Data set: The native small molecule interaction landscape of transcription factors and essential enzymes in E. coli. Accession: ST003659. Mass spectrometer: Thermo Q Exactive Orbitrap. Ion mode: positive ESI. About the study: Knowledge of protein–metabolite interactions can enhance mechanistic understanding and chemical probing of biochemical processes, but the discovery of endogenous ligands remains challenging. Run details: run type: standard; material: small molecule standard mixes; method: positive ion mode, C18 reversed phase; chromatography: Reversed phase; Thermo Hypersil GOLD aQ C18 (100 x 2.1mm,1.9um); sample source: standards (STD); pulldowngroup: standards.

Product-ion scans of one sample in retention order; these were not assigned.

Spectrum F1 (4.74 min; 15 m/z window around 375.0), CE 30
strong (>30%): 172.133 177.054
medium (5-30%): 57.071 67.055 69.070 71.086 72.081 75.027 81.070 85.102 88.040 89.060 91.058 93.037 95.085 97.065 105.070 109.101 120.081 145.028 161.060 173.136 180.102 259.179 285.112 319.202 369.133 372.231

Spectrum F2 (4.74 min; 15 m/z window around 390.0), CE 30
strong (>30%): 149.023 197.201 377.352
medium (5-30%): 55.055 57.071 67.055 69.071 71.086 79.055 81.070 83.086 89.060 93.037 93.070 95.086 97.065 97.102 105.070 107.086 109.101 112.112 121.101 150.026 167.034 198.186 198.203 371.224 378.357

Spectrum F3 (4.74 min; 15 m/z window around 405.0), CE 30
strong (>30%): 51.941 55.055 57.071 67.055 69.070 71.086 75.027 81.071 83.086 91.055 93.037 95.086 97.066 105.070 109.102 119.086 121.101 136.792 145.102 171.014 171.117 191.118 219.913 285.772 336.801 390.975 395.257 405.266

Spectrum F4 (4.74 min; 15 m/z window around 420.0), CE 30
strong (>30%): 57.071 71.086 85.102 119.086 149.023
medium (5-30%): 67.055 69.071 75.027 81.070 89.060 91.755 93.037 95.086 97.065 101.060 109.102 111.081 120.089 121.028 123.081 127.148 150.026 180.974 198.985 293.173 417.066 417.345 419.062

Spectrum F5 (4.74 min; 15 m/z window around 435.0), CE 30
strong (>30%): 120.081
medium (5-30%): 57.071 69.071 73.011 81.070 83.086 84.960 89.060 90.977 91.754 93.037 95.086 97.065 98.985 107.086 109.101 119.086 121.102 123.117 125.096 135.080 136.004 175.087 207.093 283.535 294.161 350.222 405.995

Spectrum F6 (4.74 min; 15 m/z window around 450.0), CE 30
strong (>30%): 75.027 149.023 428.135 445.160
medium (5-30%): 57.071 69.071 71.086 81.070 83.086 85.102 95.086 97.065 105.070 116.985 123.080 146.977 164.988 172.973 190.982 218.978 220.975 222.976 236.988 243.014 271.060 337.023 447.038 449.034

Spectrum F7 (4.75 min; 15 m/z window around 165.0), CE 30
strong (>30%): 75.027
medium (5-30%): 51.941 67.055 72.045 72.938 81.070 84.960 89.071 90.948 93.070 95.050 95.086 104.964 105.034 105.070 107.086 108.959 109.065 119.951 122.974 123.080 132.959 149.023 150.969 158.154 161.096 163.039 163.111

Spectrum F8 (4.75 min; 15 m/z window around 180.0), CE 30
strong (>30%): 51.941 57.071 61.011 69.071 79.022 81.070 93.070 95.086 102.948 105.034 107.086 109.101 116.966 119.951 121.101 123.080 132.959 134.956 137.096 149.023 150.951 152.967 159.013 163.039 163.977 168.962 173.078 177.956

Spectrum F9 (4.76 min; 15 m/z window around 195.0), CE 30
strong (>30%): 55.055 57.071 69.071 74.097 75.027 81.070 83.086 89.060 93.070 95.050 95.086 107.086 121.101 123.080 135.044 139.111 167.070 194.117 195.174
medium (5-30%): 67.055 84.960 97.065 109.065 109.101 119.086 135.116 137.096 185.096

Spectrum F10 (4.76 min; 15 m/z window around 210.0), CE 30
strong (>30%): 57.071 91.055 95.086 141.000 149.023 158.027
medium (5-30%): 67.055 69.070 71.050 75.027 81.070 83.086 85.065 93.070 95.049 98.985 107.086 109.101 119.086 121.101 123.081 133.101 150.951 198.969 202.964 207.174 209.117 209.152

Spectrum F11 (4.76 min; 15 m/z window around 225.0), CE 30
strong (>30%): 75.027 224.128
medium (5-30%): 57.071 58.066 67.055 69.070 77.023 79.055 81.070 83.086 84.960 91.054 93.070 95.049 95.086 107.086 109.101 119.050 121.065 121.101 123.081 141.000 149.023 165.055 192.961 219.047 222.112 225.043

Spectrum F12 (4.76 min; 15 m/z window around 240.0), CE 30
strong (>30%): 58.066 75.027 185.096
medium (5-30%): 55.055 57.071 67.055 69.070 81.070 83.086 93.037 93.070 95.086 107.086 109.101 121.101 123.117 170.072 179.106 186.099 202.122 208.883 209.117 218.868 226.894 235.169 237.079 237.148 239.070
